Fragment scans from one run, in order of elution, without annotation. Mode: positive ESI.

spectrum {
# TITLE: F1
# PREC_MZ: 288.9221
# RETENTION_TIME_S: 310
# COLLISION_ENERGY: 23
> 90.9768(24)
> 105.0999(11)
> 129.9783(12)
> 220.9350(52)
> 229.9577(13)
> 256.2634(100)
> 257.2662(24)
}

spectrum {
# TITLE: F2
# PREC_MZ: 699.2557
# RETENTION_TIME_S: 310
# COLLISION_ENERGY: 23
> 79.8698(45)
> 116.9791(39)
> 167.1208(46)
> 183.9377(50)
> 184.0735(97)
> 239.0950(100)
> 242.1555(41)
> 246.2255(56)
> 278.9278(41)
> 295.1029(62)
> 624.3737(47)
}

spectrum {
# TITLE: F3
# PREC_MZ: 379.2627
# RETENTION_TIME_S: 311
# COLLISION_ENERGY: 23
> 88.9785(5)
> 136.1459(5)
> 184.1385(5)
> 223.7764(5)
> 272.1681(5)
> 379.2592(100)
}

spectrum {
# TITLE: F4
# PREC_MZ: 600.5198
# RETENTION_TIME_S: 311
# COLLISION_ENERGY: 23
> 133.0859(51)
> 184.0733(100)
> 245.7767(41)
> 303.1368(41)
> 544.2575(39)
}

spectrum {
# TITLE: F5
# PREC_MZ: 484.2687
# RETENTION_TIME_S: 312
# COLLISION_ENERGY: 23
> 89.0598(15)
> 133.0857(20)
> 260.9598(12)
> 343.3115(15)
> 393.8293(13)
> 467.3588(21)
> 484.2746(100)
}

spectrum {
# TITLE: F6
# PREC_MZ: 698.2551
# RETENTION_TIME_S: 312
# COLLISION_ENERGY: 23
> 89.9485(23)
> 90.9482(25)
> 103.9732(25)
> 108.9916(24)
> 109.1475(24)
> 184.0735(100)
> 194.1118(24)
> 221.0847(55)
> 235.0923(23)
> 239.0946(61)
> 244.1727(22)
> 295.1036(94)
> 299.0627(39)
> 369.1228(55)
> 517.8878(25)
> 519.3706(26)
> 595.1989(32)
> 639.3622(63)
}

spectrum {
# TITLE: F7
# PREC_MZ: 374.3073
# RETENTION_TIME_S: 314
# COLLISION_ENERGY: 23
> 163.1019(100)
> 288.7323(89)
> 374.3051(97)
}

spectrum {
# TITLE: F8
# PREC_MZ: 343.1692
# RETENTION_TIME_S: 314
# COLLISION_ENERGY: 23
> 52.0805(82)
> 60.9364(91)
> 67.9358(90)
> 134.9909(100)
> 171.0269(100)
}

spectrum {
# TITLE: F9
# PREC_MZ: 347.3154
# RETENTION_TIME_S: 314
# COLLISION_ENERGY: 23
> 121.8402(100)
> 228.1752(97)
> 248.8335(96)
}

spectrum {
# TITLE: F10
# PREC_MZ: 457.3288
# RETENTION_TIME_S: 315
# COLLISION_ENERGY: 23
> 58.9194(5)
> 116.0864(4)
> 153.8767(4)
> 249.9474(4)
> 318.9403(5)
> 457.3277(100)
}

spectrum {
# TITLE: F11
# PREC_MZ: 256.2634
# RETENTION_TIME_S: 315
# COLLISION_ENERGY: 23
> 256.2633(100)
}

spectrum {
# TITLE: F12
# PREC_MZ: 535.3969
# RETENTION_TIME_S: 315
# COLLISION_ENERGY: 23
> 79.0366(1)
> 79.9045(1)
> 260.2342(1)
> 281.0526(1)
> 294.9391(1)
> 299.0615(3)
> 394.3389(2)
> 397.8148(1)
> 415.0370(1)
> 510.7565(1)
> 535.3965(100)
}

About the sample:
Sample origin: Homo sapiens
Instrument: Thermo Orbitrap Exploris 240
Preparation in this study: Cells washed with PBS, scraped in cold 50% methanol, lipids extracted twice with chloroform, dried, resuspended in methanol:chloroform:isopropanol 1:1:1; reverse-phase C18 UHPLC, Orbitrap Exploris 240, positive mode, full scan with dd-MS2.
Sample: strain: HFF-hTERT fibroblasts; material: cultured fibroblast cells; time: 24 hours post infection; treatment: HCMV infection (TB40/E-GFP)
Study: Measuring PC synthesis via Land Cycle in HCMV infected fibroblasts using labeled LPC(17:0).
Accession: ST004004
